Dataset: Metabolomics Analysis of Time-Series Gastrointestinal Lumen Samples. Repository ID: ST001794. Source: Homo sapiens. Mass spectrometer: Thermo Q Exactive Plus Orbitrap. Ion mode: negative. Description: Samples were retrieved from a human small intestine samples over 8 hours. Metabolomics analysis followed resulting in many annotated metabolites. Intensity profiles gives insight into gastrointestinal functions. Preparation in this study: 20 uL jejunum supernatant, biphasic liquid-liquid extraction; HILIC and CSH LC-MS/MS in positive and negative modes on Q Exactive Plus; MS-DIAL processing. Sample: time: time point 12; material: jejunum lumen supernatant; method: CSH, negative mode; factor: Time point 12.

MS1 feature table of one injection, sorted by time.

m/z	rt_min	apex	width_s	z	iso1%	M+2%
220.0186	0.10	1.0e5	3	-	-	-
114.9344	0.11	4.3e5	7	-	-	-
299.0046	0.13	1.3e5	3	-	-	-
212.1027	0.15	1.5e5	3	-	-	-
238.8686	0.15	1.2e5	2	-	-	-
114.9344	0.16	4.9e5	3	-	-	-
212.0476	0.16	2.2e5	2	-	-	-
212.1322	0.16	1.0e6	3	1	11	-
135.0341	0.18	1.9e5	9	-	-	-
212.0142	0.18	9.1e5	8	-	-	-
212.0989	0.18	1.6e5	2	-	-	-
139.0052	0.20	1.9e5	6	-	-	-
175.9514	0.20	9.9e4	2	-	-	-
212.0206	0.21	5.5e5	5	-	-	-
209.9329	0.21	1.6e5	9	-	-	-
240.8691	0.25	1.6e5	19	-	-	-
213.0204	0.25	1.6e5	14	-	-	-
137.0257	0.26	2.6e5	6	-	-	-
220.9548	0.26	1.3e5	6	-	-	-
212.0580	0.26	5.1e5	15	-	-	-
148.1114	0.26	1.4e5	7	-	-	-
114.9345	0.27	6.7e5	8	-	-	-
147.9447	0.28	1.3e5	11	-	-	-
139.0053	0.29	2.0e5	4	-	-	-
297.9961	0.29	1.0e5	3	-	-	-
287.9099	0.29	1.0e5	5	-	-	-
212.9258	0.29	2.4e5	10	-	-	-
279.2314	0.29	1.1e5	2	-	-	-
116.9327	0.30	4.2e5	22	-	-	-
116.9707	0.30	2.4e5	12	-	-	-
202.9857	0.30	1.5e5	5	-	-	-
158.8691	0.30	1.4e5	11	-	-	-
223.0186	0.30	1.1e5	5	-	-	-
212.1271	0.30	9.5e5	3	-	-	-
203.9438	0.30	1.3e5	7	-	-	-
123.9002	0.31	4.5e5	19	-	-	-
137.0256	0.32	2.4e5	4	-	-	-
212.1022	0.33	1.2e5	3	-	-	-
299.0044	0.34	1.3e5	3	-	-	-
114.9345	0.35	6.2e5	4	-	-	-
367.2421	0.36	7.9e5	5	1	26	40
125.8983	0.36	2.5e5	16	-	-	-
213.1346	0.36	1.3e5	12	-	-	-
429.0474	0.36	9.0e5	1	-	-	-
123.9002	0.36	8.2e5	5	-	-	-
134.8928	0.36	5.0e5	1	-	-	-
132.8660	0.36	4.1e5	2	-	-	-
134.8633	0.36	3.4e5	2	-	-	-
169.8323	0.36	2.2e5	2	-	-	-
193.0488	0.36	2.1e5	2	-	-	-
127.8955	0.36	1.6e5	2	-	-	-
160.8666	0.36	1.4e5	2	-	-	-
238.9104	0.36	1.3e5	2	-	-	-
136.8612	0.36	1.0e5	1	-	-	-
197.8063	0.37	1.1e6	2	-	-	-
212.0141	0.37	1.1e6	3	-	-	-
129.0175	0.37	7.9e5	2	-	-	-
137.0219	0.37	5.7e5	2	-	-	-
364.9950	0.38	1.1e6	2	-	-	-
306.9901	0.38	7.6e5	2	-	-	-
258.9904	0.38	7.3e5	2	-	-	-
527.2950	0.38	6.5e5	2	-	-	-
459.0944	0.38	6.5e5	2	-	-	-
283.0267	0.38	6.1e5	1	-	-	-
187.0957	0.38	5.6e5	4	-	-	-
413.1617	0.38	4.9e5	1	-	-	-
242.9953	0.38	4.8e5	2	-	-	-
663.3723	0.38	2.8e5	2	-	-	-
246.9903	0.38	2.6e5	2	-	-	-
124.5715	0.38	1.1e6	2	-	-	-
979.5893	0.38	1.0e6	2	1	66	-
421.0574	0.38	1.0e6	2	-	-	-
437.0526	0.38	8.9e5	2	-	-	-
551.3018	0.38	7.8e5	3	-	-	-
157.0852	0.38	6.4e5	4	-	-	-
340.0842	0.38	6.3e5	2	-	-	-
116.0772	0.38	6.2e5	2	-	-	-
998.5852	0.38	6.0e5	2	-	-	-
129.0538	0.38	5.8e5	2	-	-	-
128.5703	0.38	5.5e5	2	-	-	-
124.5745	0.38	5.1e5	2	-	-	-
528.2981	0.38	4.9e5	2	-	-	-
393.0629	0.38	4.0e5	2	-	-	-
121.0277	0.38	3.7e5	2	-	-	-
261.1330	0.38	3.2e5	3	-	-	-
546.2719	0.38	2.8e5	2	-	-	-
512.2668	0.38	2.5e5	1	-	-	-
114.9345	0.39	7.8e5	5	-	-	-
311.1672	0.39	5.9e5	3	-	-	-
293.1747	0.39	4.9e5	2	-	-	-
304.2057	0.39	4.6e5	2	-	-	-
481.2414	0.39	3.5e5	2	-	-	-
304.2152	0.39	2.1e5	2	-	-	-
325.1825	0.40	7.9e5	1	-	-	-
377.2707	0.40	6.2e5	3	-	-	-
323.0966	0.40	3.8e5	2	-	-	-
253.0913	0.40	3.6e5	2	-	-	-
214.0641	0.40	1.6e5	3	-	-	-
256.2349	0.40	1.3e5	7	-	-	-
180.0648	0.41	7.7e5	1	-	-	-
267.1074	0.41	5.0e5	2	-	-	-
469.1116	0.41	4.9e5	3	-	-	-
497.1062	0.41	3.8e5	2	-	-	-
243.0611	0.41	3.6e5	2	-	-	-
495.0904	0.41	3.4e5	1	-	-	-
181.0700	0.41	3.4e5	2	-	-	-
471.1272	0.41	2.4e5	2	-	-	-
223.0805	0.41	2.2e5	1	-	-	-
365.0857	0.42	1.1e6	2	-	-	-
349.0909	0.42	8.9e5	2	-	-	-
173.0438	0.42	7.3e5	2	-	-	-
211.0822	0.42	6.0e5	2	-	-	-
197.0664	0.42	5.6e5	2	-	-	-
241.0814	0.42	3.1e5	2	-	-	-
467.1169	0.42	2.0e5	3	-	-	-
240.1341	0.42	3.6e5	2	-	-	-
203.0809	0.42	2.5e5	4	-	-	-
135.0341	0.42	2.1e5	8	-	-	-
242.1746	0.43	7.4e5	2	-	-	-
156.9891	0.43	2.8e5	2	-	-	-
138.9858	0.43	2.1e5	2	-	-	-
164.0699	0.44	7.8e5	4	-	-	-
492.3112	0.44	4.2e5	2	-	-	-
285.1805	0.44	4.2e5	2	-	-	-
470.2861	0.44	3.7e5	2	-	-	-
199.1323	0.44	3.2e5	2	-	-	-
784.3882	0.44	3.1e5	4	-	-	-
352.0841	0.45	7.3e5	3	-	-	-
498.0785	0.45	8.7e5	2	-	-	-
124.5744	0.46	1.0e6	4	-	-	-
121.0277	0.46	7.4e5	3	-	-	-
124.8224	0.46	6.7e5	2	-	-	-
304.2096	0.46	6.1e5	3	-	-	-
118.0773	0.46	2.7e5	2	-	-	-
969.5802	0.47	9.7e5	2	-	-	-
612.3103	0.47	8.0e5	4	-	-	-
211.1323	0.47	4.0e5	4	-	-	-
124.8251	0.47	2.9e5	3	-	-	-
283.1091	0.47	6.7e5	1	-	-	-
504.3307	0.47	4.9e5	2	-	-	-
709.4139	0.48	3.7e5	1	-	-	-
135.0433	0.48	3.5e5	4	-	-	-
213.1480	0.48	2.9e5	2	-	-	-
272.1279	0.49	1.1e6	2	-	-	-
138.0179	0.49	1.0e6	2	-	-	-
555.2966	0.49	7.4e5	1	-	-	-
285.0392	0.49	2.8e5	2	-	-	-
267.0651	0.49	1.9e5	2	-	-	-
135.0340	0.49	1.6e5	2	-	-	-
469.1114	0.49	1.5e5	3	-	-	-
141.0902	0.49	1.5e5	1	-	-	-
305.0215	0.50	4.5e5	3	-	-	-
632.3863	0.50	2.3e5	3	-	-	-
212.0215	0.50	2.3e5	3	-	-	-
156.9890	0.50	2.1e5	3	-	-	-
553.3166	0.50	1.8e5	2	-	-	-
387.0242	0.50	1.8e5	3	-	-	-
329.1126	0.50	1.7e5	2	-	-	-
373.0544	0.50	1.2e5	2	-	-	-
513.2865	0.51	1.1e6	2	1	28	-
150.0001	0.51	6.9e5	2	-	-	-
158.9737	0.51	6.8e5	15	-	-	-
480.2767	0.51	6.1e5	2	-	-	-
239.1275	0.51	5.2e5	2	-	-	-
114.9345	0.51	5.1e5	12	-	-	-
597.3051	0.51	3.6e5	1	-	-	-
377.2709	0.51	2.6e5	4	-	-	-
373.0082	0.51	1.8e5	2	-	-	-
523.3070	0.51	1.6e5	3	-	-	-
467.0959	0.51	1.4e5	3	-	-	-
367.1015	0.51	1.3e5	3	-	-	-
555.3334	0.51	1.2e5	4	-	-	-
557.3123	0.51	5.5e5	2	-	-	-
525.3232	0.51	1.3e5	2	-	-	-
132.8661	0.51	1.1e5	2	-	-	-
155.1059	0.52	7.0e5	2	-	-	-
120.5728	0.52	5.5e5	2	-	-	-
485.2913	0.52	5.0e5	1	-	-	-
492.2764	0.52	3.3e5	2	-	-	-
120.5756	0.52	2.6e5	2	-	-	-
493.2790	0.52	1.8e5	2	-	-	-
212.0991	0.52	1.3e5	6	-	-	-
376.1130	0.52	1.2e5	2	-	-	-
549.2862	0.53	6.0e5	2	1	36	-
631.3823	0.53	4.9e5	3	-	-	-
513.3405	0.53	4.8e5	2	-	-	-
139.0052	0.53	2.3e5	4	-	-	-
152.0334	0.53	1.4e5	2	-	-	-
211.0387	0.54	7.0e5	2	-	-	-
527.3021	0.54	2.2e5	4	-	-	-
212.0954	0.54	2.0e5	7	-	-	-
493.3512	0.54	2.0e5	2	-	-	-
125.8982	0.54	1.3e5	4	-	-	-
449.2523	0.55	6.5e5	2	1	22	-
639.4088	0.55	4.3e5	1	-	-	-
562.2819	0.55	2.4e5	2	-	-	-
375.2400	0.55	2.3e5	1	-	-	-
402.2592	0.55	1.9e5	1	-	-	-
543.3332	0.55	1.5e5	3	-	-	-
595.3824	0.55	1.4e5	2	-	-	-
